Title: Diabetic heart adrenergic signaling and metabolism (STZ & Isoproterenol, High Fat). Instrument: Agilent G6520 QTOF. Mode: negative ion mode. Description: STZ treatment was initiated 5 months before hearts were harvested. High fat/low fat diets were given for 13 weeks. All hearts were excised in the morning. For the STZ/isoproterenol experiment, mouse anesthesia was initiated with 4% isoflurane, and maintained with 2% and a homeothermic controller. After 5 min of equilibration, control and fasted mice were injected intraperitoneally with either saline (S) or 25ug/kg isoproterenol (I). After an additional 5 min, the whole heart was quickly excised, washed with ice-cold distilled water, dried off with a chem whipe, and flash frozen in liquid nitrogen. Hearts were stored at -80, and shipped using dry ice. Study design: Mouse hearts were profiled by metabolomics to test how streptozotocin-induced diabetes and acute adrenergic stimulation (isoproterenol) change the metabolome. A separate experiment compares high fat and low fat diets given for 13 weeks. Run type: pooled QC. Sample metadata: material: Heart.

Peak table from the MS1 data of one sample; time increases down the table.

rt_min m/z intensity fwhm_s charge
11.43 421.208 1.3e3 56 -
11.43 773.489 1.0e3 73 -
11.45 146.037 2.5e3 9 -
11.45 195.075 2.0e3 23 1
11.45 967.513 1.1e3 66 -
11.45 198.950 8.8e2 10 -
11.47 231.051 2.8e3 22 -
11.48 197.797 1.3e3 42 -
11.52 253.033 9.7e2 20 -
11.53 887.524 4.5e3 151 -
11.53 174.096 1.6e3 26 -
11.53 258.836 8.8e2 13 -
11.55 256.223 1.1e3 71 -
11.57 229.998 1.1e3 8 -
11.58 147.057 4.0e3 12 -
11.58 247.031 1.4e3 28 -
11.58 282.238 1.3e3 93 -
11.58 203.055 9.4e2 10 -
11.60 154.937 1.5e3 65 -
11.60 443.115 1.2e3 38 -
11.62 519.090 1.1e3 46 -
11.62 409.063 8.4e2 26 -
11.63 187.062 4.2e3 10 1
11.63 195.800 1.0e3 53 -
11.65 968.509 8.7e2 74 -
11.67 204.076 1.4e3 22 -
11.67 888.521 1.4e3 96 1
11.67 912.534 9.1e2 99 1
11.68 198.885 1.0e3 26 -
11.68 199.063 8.6e2 22 -
11.72 262.859 1.5e3 15 -
11.72 199.061 9.3e2 8 -
11.73 189.078 1.8e3 26 -
11.73 230.138 9.5e2 17 -
11.75 943.475 1.4e3 78 -
11.75 391.052 9.0e2 14 -
11.76 110.065 1.1e3 20 -
11.80 283.043 1.5e3 9 -
11.80 247.053 1.2e3 6 -
11.80 325.022 1.0e3 14 -
11.83 172.997 4.5e3 13 -
11.83 188.970 2.2e3 10 -
11.83 208.974 1.7e3 12 -
11.83 132.928 9.5e2 11 -
11.86 263.042 1.2e3 17 -
11.86 211.051 9.0e2 17 -
11.88 172.948 2.5e3 54 -
11.88 156.979 1.1e3 6 -
11.91 248.957 1.1e3 27 -
11.95 262.862 1.4e3 14 -
11.95 896.558 9.0e2 47 -
11.96 451.075 8.6e2 12 -
12.01 635.185 1.1e3 138 1
12.03 252.053 2.7e3 41 -
12.05 204.902 3.9e3 130 -
12.06 156.981 1.9e3 10 -
12.11 864.540 9.5e2 43 -
12.13 156.902 9.9e2 8 -
12.15 192.975 1.3e3 6 -
12.16 262.858 1.2e3 12 -
12.16 336.796 1.1e3 52 -
12.16 196.901 9.1e2 15 -
12.16 75.003 8.4e2 11 -
12.18 278.044 1.6e3 9 -
12.18 380.071 1.4e3 9 -
12.18 214.859 1.2e3 73 -
12.18 280.829 9.8e2 43 -
12.20 382.071 9.5e2 5 -
12.20 238.990 8.8e2 10 -
12.21 233.036 1.4e3 12 -
12.21 208.951 1.2e3 8 -
12.23 225.083 2.1e3 12 -
12.23 959.444 1.1e3 35 1
12.23 248.961 1.1e3 55 -
12.25 203.092 3.5e3 11 -
12.26 241.048 1.6e3 12 -
12.26 155.039 1.3e3 7 -
12.28 270.830 9.1e2 13 -
12.30 222.874 1.2e3 15 -
12.30 909.508 1.0e3 24 -
12.33 110.892 3.2e3 112 -
12.33 155.036 9.2e2 5 -
12.35 296.802 1.4e3 9 -
12.35 165.031 1.0e3 14 -
12.36 216.087 1.4e3 20 -
12.36 862.440 1.1e3 47 1
12.38 378.088 1.4e3 11 -
12.38 334.800 1.1e3 39 -
12.38 196.907 8.7e2 8 -
12.40 292.811 1.7e3 18 -
12.40 282.986 1.2e3 8 -
12.40 342.811 1.2e3 31 -
12.40 170.996 1.2e3 9 -
12.40 304.760 8.7e2 15 -
12.43 181.018 4.1e3 41 -
12.43 368.737 1.6e3 26 -
12.43 410.728 8.4e2 15 -
12.44 108.895 4.3e3 111 -
12.44 280.223 1.4e3 60 -
12.46 363.057 1.4e3 27 -
12.48 384.017 1.4e3 10 -
12.48 154.053 1.0e3 54 -
12.48 249.018 9.7e2 17 -
12.48 437.056 8.9e2 28 -
12.49 179.045 3.9e3 13 -
12.49 247.030 1.4e3 30 -
12.51 359.977 3.2e3 11 -
12.51 361.974 1.5e3 9 -
12.51 203.047 1.2e3 24 -
12.51 187.989 1.2e3 9 -
12.51 344.002 1.2e3 10 -
12.51 243.061 9.4e2 18 -
12.51 288.791 9.2e2 27 -
12.51 1159.954 8.6e2 233 -
12.53 324.001 3.2e3 10 -
12.53 308.029 1.6e3 7 -
12.53 203.962 1.3e3 11 -
12.53 196.911 1.3e3 10 -
12.54 233.972 1.6e3 12 -
12.54 366.742 9.9e2 29 -
12.56 307.052 1.6e3 10 -
12.56 442.117 1.3e3 97 -
12.56 503.252 8.5e2 24 -
12.58 195.040 4.0e3 13 -
12.58 219.019 1.6e3 30 -
12.58 230.900 1.1e3 84 -
12.58 515.259 9.2e2 84 -
12.58 198.893 8.2e2 28 -
12.59 146.092 1.5e3 27 -
12.59 112.889 9.5e2 35 -
12.59 961.442 8.5e2 32 1
12.61 278.834 2.4e3 115 -
12.61 352.768 1.6e3 99 -
12.61 342.808 1.3e3 10 -
12.61 334.806 1.1e3 9 -
12.63 225.087 3.6e3 24 1
12.63 165.031 1.7e3 11 -
12.63 247.030 1.3e3 53 -
12.64 871.531 8.9e2 61 -
12.66 304.763 1.1e3 36 -
12.66 270.832 1.1e3 17 -
12.66 287.040 1.0e3 10 -
12.66 529.264 9.8e2 21 -
12.68 374.762 1.3e3 17 -
12.68 221.018 8.5e2 6 -
12.69 111.011 1.1e3 9 -
12.69 434.714 9.4e2 49 -
12.69 938.966 8.6e2 37 -
12.69 490.672 8.4e2 16 -
12.69 923.473 8.2e2 98 -
12.71 441.114 3.6e3 113 -
12.71 342.809 1.5e3 62 -
12.71 414.746 1.1e3 38 -
12.71 959.444 1.1e3 33 -
12.71 326.828 8.6e2 5 -
12.73 374.757 1.6e3 28 -
12.73 196.914 1.4e3 6 -
12.73 408.737 8.6e2 8 -
12.73 398.773 8.5e2 39 -
12.74 310.781 2.7e3 87 -
12.74 280.831 1.1e3 45 -
12.76 294.807 3.8e3 98 -
12.76 392.774 9.7e2 15 -
12.78 308.084 2.4e3 11 -
12.78 60.989 2.0e3 92 -
12.78 480.714 8.3e2 9 -
12.79 212.863 1.3e3 71 -
12.79 354.763 8.1e2 38 -
12.83 172.992 1.0e3 12 -
12.83 134.929 9.3e2 24 -
12.83 492.669 8.3e2 11 -
12.84 156.981 3.8e3 81 -
12.84 292.814 2.6e3 84 -
12.84 145.051 1.6e3 18 -
12.84 888.514 1.0e3 11 -
12.84 490.676 8.8e2 30 -
12.84 386.709 8.6e2 19 -
12.86 276.840 2.8e3 88 -
12.86 443.113 1.9e3 71 -
12.86 432.717 1.5e3 52 -
12.86 191.056 9.7e2 26 -
12.86 198.893 8.6e2 8 -
12.86 384.714 8.3e2 54 -
12.88 228.836 1.7e3 95 -
12.89 358.784 2.3e3 91 -
12.89 296.804 2.1e3 68 -
12.89 260.867 1.3e3 117 -
12.89 196.909 1.2e3 7 -
12.89 304.763 1.1e3 49 -
12.89 426.698 1.1e3 56 -
12.91 138.933 4.5e3 122 -
12.91 374.759 1.7e3 46 -
12.91 370.738 1.4e3 70 -
12.91 94.974 1.0e3 93 -
12.93 222.874 1.7e3 86 -
12.93 416.742 1.1e3 95 -
12.94 114.918 1.6e3 102 -
12.94 192.946 1.0e3 52 -
12.96 337.063 2.1e3 10 -
12.96 290.074 2.0e3 9 -
